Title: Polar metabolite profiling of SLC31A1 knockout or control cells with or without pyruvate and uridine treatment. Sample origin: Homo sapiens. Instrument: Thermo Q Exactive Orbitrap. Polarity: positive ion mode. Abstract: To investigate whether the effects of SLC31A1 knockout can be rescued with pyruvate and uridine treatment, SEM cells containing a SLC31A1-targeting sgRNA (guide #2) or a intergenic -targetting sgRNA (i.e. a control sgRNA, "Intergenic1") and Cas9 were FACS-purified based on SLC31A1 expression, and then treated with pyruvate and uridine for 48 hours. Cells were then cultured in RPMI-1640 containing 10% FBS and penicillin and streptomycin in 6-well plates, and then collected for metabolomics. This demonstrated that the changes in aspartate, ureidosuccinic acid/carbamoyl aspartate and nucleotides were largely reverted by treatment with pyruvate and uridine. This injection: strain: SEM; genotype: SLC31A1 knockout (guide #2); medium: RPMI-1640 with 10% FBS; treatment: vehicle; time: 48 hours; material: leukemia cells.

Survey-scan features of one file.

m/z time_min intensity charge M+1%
173.128 5.47 1.1e5 - -
285.107 5.47 9.0e4 - -
164.055 5.47 8.6e4 - -
132.107 5.47 7.8e4 - -
182.067 5.47 6.2e4 - -
139.124 5.47 4.0e4 - -
506.113 5.47 4.0e4 - -
266.088 5.47 4.0e4 - -
198.076 5.47 4.0e4 - -
323.086 5.47 3.8e4 - -
192.066 5.47 3.4e4 - -
315.174 5.47 3.0e4 - -
143.154 5.47 3.0e4 - -
313.175 5.47 3.0e4 - -
132.066 5.49 1.9e5 - -
459.069 5.49 1.1e5 - -
361.123 5.49 1.1e5 - -
132.097 5.49 8.0e4 - -
245.113 5.49 4.4e4 - -
140.034 5.49 4.2e4 - -
108.044 5.49 3.7e4 - -
243.097 5.49 3.6e4 - -
197.044 5.49 3.6e4 - -
140.070 5.49 2.8e4 - -
208.170 5.49 2.7e4 - -
133.108 5.49 2.7e4 - -
215.055 5.51 1.4e5 - -
112.050 5.51 8.3e4 - -
188.055 5.51 6.5e4 - -
292.113 5.51 5.2e4 - -
277.091 5.51 4.3e4 - -
375.090 5.51 4.3e4 - -
123.080 5.51 4.2e4 - -
385.069 5.51 4.0e4 - -
286.139 5.51 4.0e4 - -
263.070 5.51 3.7e4 - -
561.071 5.51 3.5e4 - -
272.185 5.51 3.5e4 - -
258.061 5.51 3.1e4 - -
325.102 5.51 3.0e4 - -
142.123 5.51 2.9e4 - -
190.098 5.51 2.8e4 - -
173.056 5.54 1.4e5 - -
315.118 5.54 1.1e5 - -
316.101 5.54 1.1e5 - -
286.248 5.54 3.9e4 - -
227.212 5.54 3.9e4 - -
205.118 5.54 3.7e4 - -
246.097 5.54 3.6e4 - -
192.138 5.54 2.7e4 - -
134.109 5.54 2.7e4 - -
251.047 5.56 2.8e4 - -
192.082 5.56 2.7e4 - -
130.086 5.59 1.1e5 - -
200.165 5.59 3.9e4 - -
492.985 5.59 3.7e4 - -
139.076 5.59 3.3e4 - -
254.011 5.59 2.8e4 - -
283.038 5.61 4.1e5 - -
286.091 5.61 1.7e5 - -
289.072 5.61 8.3e4 - -
466.906 5.61 5.0e4 - -
198.055 5.61 4.4e4 - -
94.065 5.61 3.1e4 - -
315.070 5.61 3.0e4 - -
118.081 5.64 1.3e5 - -
318.117 5.64 6.0e4 - -
157.049 5.64 5.8e4 - -
209.044 5.64 4.4e4 - -
224.076 5.64 4.3e4 - -
189.050 5.64 4.2e4 - -
136.039 5.64 4.0e4 - -
185.044 5.64 3.7e4 - -
185.084 5.64 3.3e4 - -
134.081 5.64 3.3e4 - -
311.179 5.64 3.1e4 - -
139.039 5.64 2.7e4 - -
119.092 5.64 2.7e4 - -
394.169 5.64 2.7e4 - -
137.071 5.66 1.6e5 - -
130.061 5.66 1.4e5 - -
118.082 5.66 1.3e5 - -
106.086 5.66 1.2e5 - -
347.096 5.66 1.0e5 - -
217.118 5.66 9.9e4 - -
362.079 5.66 9.3e4 - -
139.114 5.66 6.4e4 - -
870.939 5.66 5.6e4 - -
296.097 5.66 5.3e4 - -
212.055 5.66 4.7e4 - -
681.476 5.66 4.4e4 - -
567.060 5.66 4.0e4 - -
167.034 5.66 3.9e4 - -
206.066 5.69 1.0e5 - -
127.073 5.69 7.8e4 - -
118.053 5.69 7.0e4 - -
288.107 5.69 6.8e4 - -
274.274 5.69 5.2e4 - -
164.067 5.69 4.8e4 - -
160.097 5.69 3.9e4 - -
